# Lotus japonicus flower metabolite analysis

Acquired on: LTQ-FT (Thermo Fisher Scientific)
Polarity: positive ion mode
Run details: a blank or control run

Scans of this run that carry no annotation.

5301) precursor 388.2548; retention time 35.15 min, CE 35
[372.1405, 154] [371.1677, 999] [340.8492, 31]

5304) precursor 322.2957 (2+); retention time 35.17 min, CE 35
[341.8762, 158] [341.1800, 184] [320.6497, 158] [309.2946, 151] [306.1683, 238] [304.9529, 999] [303.0315, 719] [299.4028, 127] [298.7849, 204] [295.0254, 176]
[293.2010, 145] [292.5490, 141] [286.7615, 506] [281.8934, 268] [280.9433, 852] [279.9258, 441] [278.0331, 328] [277.1264, 779] [276.2322, 493] [275.0405, 649]
[268.2933, 562] [267.2488, 132] [266.1961, 129] [265.0341, 294] [263.0520, 127] [261.1659, 224] [259.1270, 166] [251.3410, 126] [249.0335, 321] [228.2673, 147]
[221.1375, 130] [193.0459, 143] [171.2836, 146] [160.9662, 146] [149.1992, 288] [130.2007, 145]

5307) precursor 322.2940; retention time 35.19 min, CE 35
[316.3499, 42] [313.1970, 83] [306.9619, 184] [305.0317, 684] [304.0096, 147] [303.1390, 596] [300.9791, 51] [299.1541, 83] [298.0997, 80] [294.8696, 130]
[293.8250, 70] [293.1537, 71] [287.2599, 250] [282.0684, 527] [280.9571, 337] [280.1311, 636] [279.3447, 226] [277.2026, 999] [276.2282, 379] [274.9117, 287]
[268.2952, 132] [263.0081, 52] [259.0376, 55] [251.0945, 89] [237.0345, 52] [225.0755, 33] [223.2106, 249] [212.2321, 37] [209.0890, 296] [193.0153, 45]
[183.9957, 53] [173.1569, 57] [166.9869, 65] [156.1607, 96] [149.1617, 178] [130.1192, 45]

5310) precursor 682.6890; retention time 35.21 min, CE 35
[674.9186, 287] [672.3298, 194] [664.7498, 314] [664.0353, 87] [646.7793, 72] [645.8567, 112] [643.6289, 135] [640.3673, 76] [637.6381, 77] [636.5731, 332]
[629.0129, 72] [623.2245, 61] [622.6118, 39] [618.6769, 73] [612.3129, 142] [605.9380, 86] [591.8487, 32] [588.7380, 81] [568.9279, 35] [567.6611, 65]
[563.2069, 48] [554.7160, 51] [540.6598, 65] [538.3051, 80] [519.4994, 104] [499.4636, 67] [445.2711, 49] [428.9835, 850] [418.8329, 204] [358.8814, 111]
[355.0195, 496] [341.1622, 999] [325.2462, 65] [281.2113, 28] [267.1246, 82] [221.1193, 37]

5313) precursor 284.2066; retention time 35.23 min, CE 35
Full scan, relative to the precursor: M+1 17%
[240.1197, 114] [239.1186, 999]

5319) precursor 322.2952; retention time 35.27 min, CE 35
[308.1918, 71] [307.1464, 146] [305.2090, 400] [303.8414, 148] [303.0617, 336] [300.1512, 59] [287.3367, 456] [282.1151, 467] [280.9238, 999] [279.8887, 718]
[279.0358, 208] [277.1772, 692] [276.2090, 183] [275.0605, 350] [272.7334, 57] [269.2231, 152] [268.1983, 401] [266.1555, 48] [262.7920, 99] [262.0879, 78]
[260.8622, 178] [249.2330, 169] [247.2588, 138] [241.2071, 86] [237.0930, 156] [229.1933, 81] [227.2101, 188] [221.1516, 114] [213.2602, 47] [209.1586, 178]
[203.0347, 53] [185.1651, 89] [161.1201, 85] [153.8402, 176] [142.0300, 58] [121.0798, 60]

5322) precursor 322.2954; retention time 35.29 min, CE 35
[308.1757, 79] [307.2786, 105] [305.3011, 398] [304.1309, 212] [303.3391, 609] [302.6973, 105] [299.9026, 71] [291.1707, 44] [286.9985, 433] [285.2668, 65]
[282.1644, 335] [280.9841, 570] [279.9972, 486] [279.1380, 89] [277.1497, 351] [275.1682, 339] [268.1799, 999] [266.2240, 164] [264.8846, 57] [261.0517, 151]
[259.1604, 86] [252.3044, 59] [248.9777, 60] [246.8466, 61] [240.0576, 49] [227.0030, 60] [221.2042, 80] [212.0385, 119] [209.1851, 133] [207.1837, 104]
[205.0423, 52] [193.0089, 56] [190.8135, 305] [155.9617, 94] [149.0190, 187] [116.0581, 45]

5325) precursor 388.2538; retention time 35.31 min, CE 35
[372.1599, 119] [371.1361, 999] [340.9678, 22]

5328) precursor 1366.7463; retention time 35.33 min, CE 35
[1329.4000, 999] [1320.1237, 909] [1301.2881, 233] [1191.4160, 374]

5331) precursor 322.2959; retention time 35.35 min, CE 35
[313.7669, 45] [310.8886, 68] [309.9530, 86] [304.9335, 294] [304.0417, 492] [303.3076, 485] [298.8887, 48] [297.8700, 145] [287.1744, 125] [286.2863, 71]
[282.2261, 812] [281.0486, 712] [280.1918, 602] [279.0333, 156] [278.1370, 100] [277.0271, 999] [276.0181, 151] [274.9965, 725] [269.2426, 74] [267.9869, 812]
[265.0959, 54] [262.0862, 68] [249.1855, 128] [243.8356, 51] [235.2714, 67] [228.9698, 105] [223.0836, 82] [209.0104, 110] [204.9308, 205] [197.0117, 110]
[191.1616, 247] [188.9856, 195] [175.0541, 134] [173.0642, 65] [156.0787, 127] [149.0818, 153]

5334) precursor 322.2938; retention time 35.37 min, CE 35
[318.2210, 72] [312.7872, 105] [304.9208, 534] [304.1667, 221] [303.0857, 772] [299.9907, 253] [286.7474, 203] [285.2420, 206] [282.0933, 396] [280.9675, 567]
[280.0317, 342] [279.2634, 126] [277.1183, 999] [276.1046, 332] [275.0337, 353] [274.2311, 76] [268.1166, 496] [266.1423, 104] [264.9715, 398] [262.9714, 112]
[261.8417, 59] [260.9871, 53] [257.2799, 75] [249.0207, 220] [248.1301, 72] [246.9432, 140] [240.1221, 76] [232.8781, 42] [231.0590, 63] [228.9819, 94]
[209.1128, 92] [206.8459, 60] [199.2344, 58] [191.2025, 106] [149.0788, 361] [125.0328, 125]

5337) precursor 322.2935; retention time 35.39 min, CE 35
[311.7918, 84] [308.1963, 87] [307.1065, 152] [305.1339, 578] [303.9784, 114] [303.1306, 329] [301.7928, 168] [299.7217, 101] [295.0522, 153] [291.2788, 78]
[287.1136, 256] [281.8860, 630] [281.0102, 576] [280.1134, 679] [279.2231, 149] [277.0945, 954] [276.0009, 133] [274.9716, 184] [268.2507, 999] [267.1677, 54]
[265.3336, 61] [263.0874, 120] [261.8268, 78] [261.1740, 116] [258.1506, 163] [249.0912, 135] [241.1293, 59] [240.0080, 91] [233.0490, 82] [221.1749, 62]
[219.2396, 54] [211.8837, 123] [205.0424, 244] [190.9697, 72] [156.1553, 57] [149.1496, 129]

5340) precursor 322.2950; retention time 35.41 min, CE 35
[318.1438, 71] [307.2247, 67] [306.2505, 84] [305.1708, 327] [304.3736, 384] [303.0103, 535] [296.1457, 52] [295.3294, 180] [294.2371, 139] [287.0341, 533]
[282.1497, 545] [281.0905, 613] [280.1764, 445] [278.9968, 102] [277.1176, 999] [275.9723, 256] [274.9754, 317] [269.2675, 137] [268.2180, 752] [266.7994, 54]
[266.1750, 122] [265.1641, 70] [263.1233, 291] [257.2600, 113] [252.1194, 120] [250.2228, 75] [249.1041, 198] [227.2152, 188] [215.1327, 75] [212.1369, 90]
[209.8173, 66] [208.9787, 125] [190.8989, 187] [173.9643, 68] [148.9368, 98] [99.9356, 68]

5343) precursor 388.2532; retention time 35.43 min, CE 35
[372.3008, 145] [371.1759, 999]

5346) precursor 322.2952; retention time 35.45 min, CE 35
[306.9404, 238] [305.1324, 427] [304.0475, 57] [303.3221, 618] [302.6876, 109] [300.6727, 77] [299.6864, 96] [294.1050, 44] [287.0562, 471] [285.0983, 120]
[282.1110, 423] [281.1185, 547] [279.9265, 375] [279.1482, 202] [278.2288, 144] [276.9976, 999] [276.0875, 242] [275.0078, 464] [268.2899, 521] [267.2303, 270]
[264.0666, 41] [263.1343, 68] [260.7829, 111] [250.0362, 85] [248.9644, 192] [241.2506, 148] [236.8030, 103] [212.0910, 118] [209.0061, 122] [191.0991, 73]
[170.9320, 94] [156.0712, 212] [151.1231, 40] [149.1149, 249] [145.0581, 54] [130.9217, 93]

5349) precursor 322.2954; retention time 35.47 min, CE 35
[306.9231, 213] [306.1960, 97] [305.2292, 529] [303.9817, 801] [303.1009, 442] [302.1437, 76] [299.7619, 349] [298.2878, 129] [293.2000, 78] [287.2365, 363]
[285.9927, 113] [284.8414, 80] [282.0919, 805] [280.9553, 642] [279.9295, 303] [279.2083, 246] [277.2555, 927] [275.0664, 999] [268.1874, 502] [266.2535, 140]
[265.0385, 166] [263.8867, 97] [263.1107, 153] [251.0010, 157] [249.2028, 246] [241.2245, 76] [236.0247, 85] [228.9136, 169] [224.9186, 97] [224.1667, 86]
[214.0588, 86] [209.0762, 420] [206.1616, 90] [189.0961, 95] [156.1735, 312] [149.1460, 421]

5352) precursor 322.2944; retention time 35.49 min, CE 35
[320.6949, 94] [310.0803, 162] [308.2318, 68] [307.0406, 141] [306.1880, 57] [305.0464, 622] [304.1106, 294] [302.9861, 419] [300.9046, 193] [298.9244, 104]
[291.0430, 106] [288.0295, 108] [287.1943, 189] [286.0869, 93] [283.7429, 100] [282.1233, 557] [280.8791, 999] [279.8644, 435] [278.8484, 107] [278.0552, 185]
[277.1122, 868] [276.1030, 110] [275.1079, 758] [268.1476, 275] [265.2068, 199] [249.2037, 112] [247.0574, 101] [240.0339, 85] [209.1192, 70] [207.1968, 68]
[206.1096, 50] [191.0028, 111] [175.1848, 50] [163.0764, 93] [157.1814, 53] [113.0781, 109]

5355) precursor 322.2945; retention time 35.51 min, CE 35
[319.9103, 62] [305.1673, 682] [303.1697, 999] [299.7988, 86] [295.0260, 92] [293.8963, 68] [292.9592, 161] [287.0500, 110] [284.9972, 135] [282.0349, 585]
[280.9310, 541] [279.9054, 719] [279.0282, 258] [277.0390, 780] [275.9941, 232] [275.1661, 208] [269.1674, 108] [268.1334, 307] [266.2461, 63] [255.0938, 76]
[251.2296, 123] [248.9777, 346] [247.2895, 152] [245.1004, 82] [229.0722, 71] [223.2176, 62] [212.2485, 103] [209.0275, 69] [191.0308, 210] [187.0396, 156]
[155.9429, 82] [154.9299, 62] [153.9835, 84] [149.0440, 92] [133.1187, 76] [125.0670, 63]

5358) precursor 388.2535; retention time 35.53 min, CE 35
[372.1331, 150] [371.1378, 999]

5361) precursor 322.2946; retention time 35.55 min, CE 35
[315.0337, 87] [307.0876, 61] [306.1197, 87] [305.1131, 390] [304.2028, 401] [303.1648, 474] [302.2310, 83] [297.7085, 92] [287.0436, 295] [286.1804, 108]
[283.0530, 70] [282.1642, 362] [280.9874, 651] [279.9843, 337] [278.8907, 102] [277.8587, 147] [277.0572, 985] [276.1133, 261] [274.9823, 434] [269.3149, 203]
[268.0699, 999] [265.1314, 85] [263.2232, 131] [260.7924, 82] [254.8104, 86] [251.2014, 120] [209.1123, 170] [205.0143, 84] [193.1951, 99] [190.8455, 335]
[180.0170, 90] [171.0937, 102] [148.9287, 160] [133.1271, 64] [122.1254, 59] [100.9889, 67]

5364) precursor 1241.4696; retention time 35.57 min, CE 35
[1224.3063, 483] [1223.4397, 350] [1204.3928, 569] [1193.4044, 880] [1138.8364, 407] [1109.1005, 999]

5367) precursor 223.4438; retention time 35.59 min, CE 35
[207.0950, 999]

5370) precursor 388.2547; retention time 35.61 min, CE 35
[372.1555, 137] [371.1588, 999] [369.9929, 21]

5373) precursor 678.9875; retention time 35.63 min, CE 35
[662.3895, 451] [660.5750, 999] [655.0848, 136] [652.1880, 230] [642.7834, 496] [640.8861, 393] [633.3146, 983] [632.0404, 823] [629.6331, 510] [625.4358, 503]
[619.1921, 910] [617.2642, 156] [589.8892, 142] [582.1205, 341] [550.9412, 163] [542.7885, 524] [461.5330, 780] [424.3849, 401] [419.4413, 311]

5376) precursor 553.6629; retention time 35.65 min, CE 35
[544.0878, 492] [535.0283, 243] [534.3516, 319] [533.0278, 559] [525.3876, 478] [524.5482, 274] [523.5565, 617] [517.1516, 236] [513.8385, 161] [511.1865, 246]
[508.8984, 468] [506.7916, 943] [506.1025, 999] [494.8776, 305] [493.7656, 230] [486.9857, 236] [468.8826, 257] [456.8569, 277] [450.9738, 156] [450.0270, 315]
[447.4796, 362] [440.9192, 370] [424.9022, 269] [422.8652, 396] [415.8974, 197] [384.9641, 265] [383.8522, 682] [367.3081, 831] [361.2000, 190] [355.9628, 165]
[355.1743, 270] [325.0892, 470] [323.0662, 447] [284.3459, 350] [223.1597, 228] [207.2274, 379]

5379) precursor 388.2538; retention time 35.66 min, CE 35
[372.1903, 150] [371.1750, 999] [343.0361, 20]

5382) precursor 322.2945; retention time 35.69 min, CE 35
[308.0049, 78] [307.1752, 102] [304.9839, 372] [304.2207, 228] [303.0936, 429] [300.0784, 105] [298.0938, 52] [297.1751, 31] [293.1583, 77] [287.1641, 300]
[282.1884, 212] [280.9510, 269] [280.0063, 161] [279.0147, 157] [277.1142, 797] [275.8802, 110] [275.0314, 309] [269.2341, 104] [268.2746, 999] [265.2068, 65]
[263.1428, 35] [259.9571, 34] [253.1614, 35] [249.3008, 134] [236.9801, 50] [214.9552, 32] [209.7839, 37] [209.0904, 147] [205.0285, 76] [190.9179, 208]
[181.0999, 45] [175.9107, 41] [171.1179, 82] [167.0190, 34] [149.0701, 214] [143.0228, 72]

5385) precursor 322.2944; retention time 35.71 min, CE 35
[313.0964, 85] [305.9710, 89] [305.1124, 537] [304.2979, 345] [303.1039, 668] [299.8657, 106] [297.9221, 70] [295.9892, 76] [294.9194, 88] [293.0812, 56]
[287.2098, 106] [284.7915, 112] [282.1876, 352] [281.0372, 471] [280.1360, 328] [278.9869, 291] [277.1584, 748] [276.1214, 131] [275.0111, 220] [271.0373, 77]
[268.1418, 999] [265.0374, 68] [262.8837, 140] [257.2916, 47] [251.0299, 119] [249.0877, 162] [245.2383, 55] [240.0430, 64] [237.2267, 55] [234.8100, 70]
[233.2510, 157] [220.9994, 110] [211.8091, 150] [210.1311, 63] [203.0016, 93] [191.1792, 80]

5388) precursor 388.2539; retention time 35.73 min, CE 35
[372.1754, 151] [371.1543, 999]

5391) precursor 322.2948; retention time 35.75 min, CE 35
[309.8394, 111] [307.9703, 114] [306.8925, 119] [306.1154, 143] [305.1758, 916] [303.2516, 664] [301.2232, 199] [296.0452, 101] [295.0676, 139] [287.1523, 231]
[285.0138, 82] [282.1000, 490] [280.9650, 708] [279.9153, 400] [277.1772, 528] [276.2958, 290] [274.9959, 347] [269.1939, 218] [268.1396, 999] [266.1037, 118]
[265.2404, 152] [262.2454, 121] [259.1866, 128] [250.1593, 86] [249.0207, 291] [231.2161, 107] [229.1251, 148] [226.8095, 81] [223.2649, 89] [191.1982, 255]
[178.1890, 125] [176.8431, 103] [156.1605, 88] [155.0431, 149] [149.0508, 279] [130.1494, 105]

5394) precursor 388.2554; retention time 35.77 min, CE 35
[372.1208, 149] [371.1500, 999]

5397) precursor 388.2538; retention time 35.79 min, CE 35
[372.1933, 136] [371.1782, 999] [340.9623, 21]

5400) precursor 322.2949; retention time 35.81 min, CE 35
[311.7206, 146] [306.0047, 134] [305.3402, 249] [303.1613, 481] [301.1330, 67] [299.9991, 335] [295.1725, 193] [293.3123, 66] [288.0933, 63] [286.9136, 453]
[285.8688, 163] [284.7353, 186] [282.1445, 999] [280.8976, 868] [279.6883, 723] [278.1333, 164] [277.1185, 838] [276.0681, 165] [275.2227, 495] [272.8584, 65]
[268.1917, 467] [265.0348, 230] [262.9532, 87] [254.9075, 133] [251.0693, 57] [250.2720, 59] [249.3048, 91] [238.0433, 89] [220.9284, 57] [192.1032, 83]
[190.9360, 225] [182.1345, 148] [177.0314, 103] [154.0623, 61] [149.1076, 126] [100.9848, 161]

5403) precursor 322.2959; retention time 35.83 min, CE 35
[305.3199, 206] [304.6799, 686] [303.2443, 485] [300.1068, 101] [298.2214, 47] [292.8975, 104] [287.1493, 119] [285.8380, 104] [282.2000, 438] [280.9819, 775]
[279.8486, 617] [278.9855, 81] [277.0891, 515] [276.0878, 168] [275.0182, 334] [269.2313, 49] [268.1837, 999] [263.0200, 91] [261.8489, 69] [259.0189, 126]
[251.1376, 53] [249.1784, 341] [247.1675, 135] [232.1059, 57] [229.0674, 110] [221.0979, 104] [213.1883, 57] [209.0985, 131] [205.0337, 146] [193.0008, 58]
[190.9855, 188] [186.0974, 159] [185.1294, 51] [154.0219, 91] [149.9671, 59] [149.0399, 147]

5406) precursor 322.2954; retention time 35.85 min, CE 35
[307.8978, 82] [306.1616, 89] [305.0859, 430] [304.2079, 168] [303.2186, 751] [299.8518, 124] [299.1040, 78] [297.7524, 75] [293.1985, 96] [287.0141, 259]
[284.8591, 122] [282.1307, 325] [281.0383, 622] [280.0818, 172] [278.7756, 135] [277.0996, 820] [276.1670, 251] [275.0721, 338] [268.2043, 999] [266.3294, 47]
[264.8841, 94] [262.3190, 119] [252.8750, 63] [248.8604, 181] [246.8688, 112] [208.9415, 144] [208.1404, 136] [206.9182, 94] [204.8667, 54] [190.9619, 142]
[175.0860, 48] [156.1483, 93] [148.8861, 206] [115.0024, 44] [107.0602, 58] [105.0284, 80]

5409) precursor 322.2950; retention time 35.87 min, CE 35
[308.2125, 40] [306.0352, 218] [305.0115, 383] [303.9036, 226] [302.9451, 362] [300.9738, 30] [299.9537, 70] [294.2632, 55] [293.1651, 83] [287.9396, 35]
[286.8164, 101] [285.0525, 164] [282.8475, 70] [282.1350, 196] [281.0543, 489] [279.8711, 308] [279.1026, 140] [278.2680, 57] [277.1703, 585] [276.0560, 166]
[275.1221, 268] [269.0911, 80] [268.1670, 999] [266.1258, 69] [262.2021, 55] [260.9865, 66] [250.1237, 49] [229.1252, 87] [220.9115, 52] [212.2434, 49]
[209.1238, 90] [191.1141, 88] [189.0478, 37] [182.8003, 34] [156.1534, 94] [149.0606, 132]

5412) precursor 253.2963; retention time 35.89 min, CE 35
[211.0432, 81] [209.1313, 27] [208.0967, 105] [207.0472, 999]

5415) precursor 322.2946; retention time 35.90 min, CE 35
[307.1956, 235] [305.6662, 221] [304.9998, 271] [304.2989, 269] [303.2039, 670] [300.0155, 233] [298.6853, 133] [297.8042, 205] [296.2835, 52] [293.2072, 53]
[287.2068, 410] [284.9853, 84] [282.8467, 85] [282.1085, 299] [281.0995, 732] [279.9507, 576] [279.0165, 96] [277.0477, 649] [276.0885, 136] [275.0667, 999]
[268.1638, 165] [267.2505, 52] [266.2474, 141] [252.7684, 45] [250.0386, 84] [249.1128, 105] [242.1538, 44] [228.9987, 79] [219.2742, 78] [216.9347, 156]
[209.0505, 149] [205.0013, 41] [203.2242, 52] [185.2309, 60] [149.1294, 195] [134.0965, 49]

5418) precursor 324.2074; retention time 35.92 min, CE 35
[307.1140, 22] [282.9948, 48] [279.0305, 75] [269.1926, 172] [268.1378, 999] [212.1366, 56]

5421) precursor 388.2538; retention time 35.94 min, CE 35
[372.1701, 128] [371.1893, 999] [370.2393, 24]
